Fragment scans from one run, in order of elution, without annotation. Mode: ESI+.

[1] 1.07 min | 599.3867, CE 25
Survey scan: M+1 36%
599.388, 999 / 216.122, 117 / 499.309, 111 / 476.774, 80 / 101.033, 77 / 130.925, 75 / 273.754, 75 / 484.063, 71 / 250.728, 71 / 550.583, 68

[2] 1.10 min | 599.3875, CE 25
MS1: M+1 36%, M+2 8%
599.389, 999 / 216.122, 140 / 298.200, 76 / 102.092, 70 / 184.169, 69 / 430.494, 56 / 264.063, 48 / 132.938, 47 / 314.360, 45 / 127.984, 42

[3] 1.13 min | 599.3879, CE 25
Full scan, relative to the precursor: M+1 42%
599.389, 999 / 216.122, 128 / 184.170, 80 / 102.091, 61 / 155.199, 44 / 303.200, 39 / 105.987, 38 / 242.290, 37 / 498.107, 34

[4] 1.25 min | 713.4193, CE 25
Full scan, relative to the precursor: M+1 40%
713.420, 999 / 216.122, 360 / 298.201, 209 / 499.295, 129 / 619.562, 60 / 121.034, 56 / 123.873, 54 / 361.807, 54 / 246.049, 54 / 128.850, 53

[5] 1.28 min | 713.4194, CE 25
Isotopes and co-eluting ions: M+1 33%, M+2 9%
713.419, 999 / 216.122, 375 / 298.201, 206 / 499.300, 145 / 123.116, 65 / 500.301, 38 / 167.913, 31 / 161.861, 29 / 534.486, 29 / 371.726, 28

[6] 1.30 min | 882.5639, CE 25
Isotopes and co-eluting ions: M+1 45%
882.565, 999 / 560.867, 78 / 842.378, 76 / 874.248, 75 / 388.676, 74 / 115.095, 74 / 483.752, 69 / 489.171, 69 / 769.681, 67 / 791.322, 66

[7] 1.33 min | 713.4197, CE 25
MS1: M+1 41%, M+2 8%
713.420, 999 / 216.123, 379 / 298.201, 188 / 499.302, 123 / 123.116, 53 / 500.310, 42 / 217.127, 40 / 258.987, 24 / 237.729, 23 / 343.885, 22

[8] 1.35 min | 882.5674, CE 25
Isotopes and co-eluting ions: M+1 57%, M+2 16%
882.566, 999 / 184.167, 79 / 381.147, 67 / 204.229, 57 / 499.290, 56 / 869.633, 55 / 126.905, 55 / 131.027, 55 / 129.121, 54 / 622.853, 54

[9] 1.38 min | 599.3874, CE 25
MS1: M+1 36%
599.388, 999 / 184.169, 114 / 298.201, 111 / 216.123, 95 / 499.302, 56 / 102.091, 43 / 377.275, 42 / 113.845, 40 / 526.517, 31 / 225.788, 31

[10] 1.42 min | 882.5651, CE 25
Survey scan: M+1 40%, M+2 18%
882.563, 999 / 734.279, 75 / 222.939, 69 / 458.559, 67 / 133.960, 65 / 185.218, 65 / 574.303, 64 / 389.915, 63 / 434.743, 60 / 216.121, 59

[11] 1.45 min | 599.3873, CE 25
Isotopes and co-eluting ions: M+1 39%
599.387, 999 / 184.168, 115 / 477.972, 96 / 451.241, 77 / 147.881, 75 / 216.126, 72 / 101.902, 66

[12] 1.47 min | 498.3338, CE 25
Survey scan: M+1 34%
498.334, 999 / 457.152, 74 / 445.822, 72 / 280.044, 71 / 169.079, 66 / 172.204, 65 / 359.346, 63 / 285.715, 60 / 153.932, 58 / 221.840, 55

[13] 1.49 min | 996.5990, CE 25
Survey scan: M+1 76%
996.600, 999 / 216.122, 336 / 684.898, 222 / 782.832, 216 / 264.248, 208 / 122.967, 197 / 822.249, 197 / 368.780, 193 / 261.006, 187 / 852.135, 180

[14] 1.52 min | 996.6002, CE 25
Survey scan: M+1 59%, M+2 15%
996.595, 999 / 316.175, 216 / 338.332, 205 / 904.811, 198 / 793.239, 198 / 414.251, 191 / 627.526, 186 / 136.019, 183 / 515.935, 182 / 677.611, 179

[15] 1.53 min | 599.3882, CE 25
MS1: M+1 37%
599.386, 999 / 108.858, 261 / 527.021, 210 / 576.386, 186 / 300.711, 170 / 456.800, 168 / 324.831, 166

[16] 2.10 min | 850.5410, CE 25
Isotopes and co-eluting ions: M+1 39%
850.537, 999 / 768.454, 181 / 144.107, 170 / 702.498, 169 / 256.930, 157 / 515.885, 156 / 374.783, 156 / 804.663, 152 / 323.314, 150 / 342.822, 136

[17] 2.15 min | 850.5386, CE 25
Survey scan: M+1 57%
850.539, 999 / 768.460, 146 / 545.472, 143 / 616.118, 142 / 261.318, 133 / 304.111, 126 / 190.041, 125 / 343.229, 123 / 322.200, 121 / 326.855, 119

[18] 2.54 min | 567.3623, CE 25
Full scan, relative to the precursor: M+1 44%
567.361, 999 / 422.898, 119 / 260.897, 116 / 479.682, 112 / 294.742, 108 / 313.109, 104 / 214.132, 103 / 378.373, 97

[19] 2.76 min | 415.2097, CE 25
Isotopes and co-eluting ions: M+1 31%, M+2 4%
119.085, 999 / 415.210, 245

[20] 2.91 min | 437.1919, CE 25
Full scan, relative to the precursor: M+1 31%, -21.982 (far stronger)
437.192, 999 / 386.267, 88 / 151.044, 75 / 357.929, 72 / 281.300, 72 / 203.886, 65 / 407.746, 64 / 216.151, 56

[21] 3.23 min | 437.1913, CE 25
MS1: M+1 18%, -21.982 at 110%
437.192, 999 / 355.102, 76 / 235.143, 65 / 135.892, 64 / 292.271, 62 / 377.243, 59 / 306.003, 58

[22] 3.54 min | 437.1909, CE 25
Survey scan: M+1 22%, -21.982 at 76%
437.193, 999 / 346.346, 99 / 110.015, 97 / 333.190, 95 / 353.659, 94 / 128.932, 91 / 117.962, 89 / 101.027, 80 / 258.814, 72

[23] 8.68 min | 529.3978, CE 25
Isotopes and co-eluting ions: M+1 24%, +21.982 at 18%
184.073, 999 / 529.397, 436

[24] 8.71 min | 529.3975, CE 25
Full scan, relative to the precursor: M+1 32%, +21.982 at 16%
184.073, 999 / 529.398, 407 / 511.380, 32

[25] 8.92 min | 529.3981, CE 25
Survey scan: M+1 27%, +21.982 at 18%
184.073, 999 / 529.397, 381 / 320.234, 157 / 220.761, 156 / 192.965, 155 / 313.887, 151 / 372.177, 141 / 169.099, 141 / 166.199, 139

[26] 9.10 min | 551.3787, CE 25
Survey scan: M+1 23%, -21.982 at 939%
551.380, 999 / 492.306, 706 / 104.107, 474 / 493.309, 133 / 146.980, 69 / 430.393, 66 / 459.751, 59 / 319.077, 57 / 257.712, 51 / 197.202, 51

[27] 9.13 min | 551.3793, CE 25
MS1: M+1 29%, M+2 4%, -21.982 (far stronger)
551.379, 999 / 492.307, 682 / 104.107, 374 / 493.310, 94 / 146.982, 44 / 209.028, 29 / 190.796, 29 / 102.866, 28 / 170.991, 27 / 148.120, 25

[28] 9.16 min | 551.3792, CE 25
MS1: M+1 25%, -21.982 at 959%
551.379, 999 / 492.307, 606 / 104.107, 429 / 493.311, 111 / 146.982, 59 / 346.331, 49 / 491.297, 39 / 306.027, 26 / 324.286, 24 / 516.354, 23

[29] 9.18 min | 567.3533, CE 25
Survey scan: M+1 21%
567.355, 999 / 104.107, 547 / 508.281, 412 / 493.721, 227 / 382.655, 208 / 107.918, 197 / 243.897, 192 / 408.312, 183 / 344.851, 183 / 414.658, 181

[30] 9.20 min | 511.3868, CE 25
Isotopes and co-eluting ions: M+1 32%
511.388, 999 / 452.315, 56 / 163.015, 28 / 453.319, 14 / 185.056, 7 / 125.000, 7 / 184.074, 6

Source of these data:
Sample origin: Hevea spruceana
MS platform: Thermo LTQ XL
Material: latex
Method: positive mode, reversed phase C18
Sample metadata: sample source: Latex; species: H. spruceana; chromatography: Reversed phase; CERI L-column3 C18 Metal-Free column (100 x 2mm, 2µm)
Study: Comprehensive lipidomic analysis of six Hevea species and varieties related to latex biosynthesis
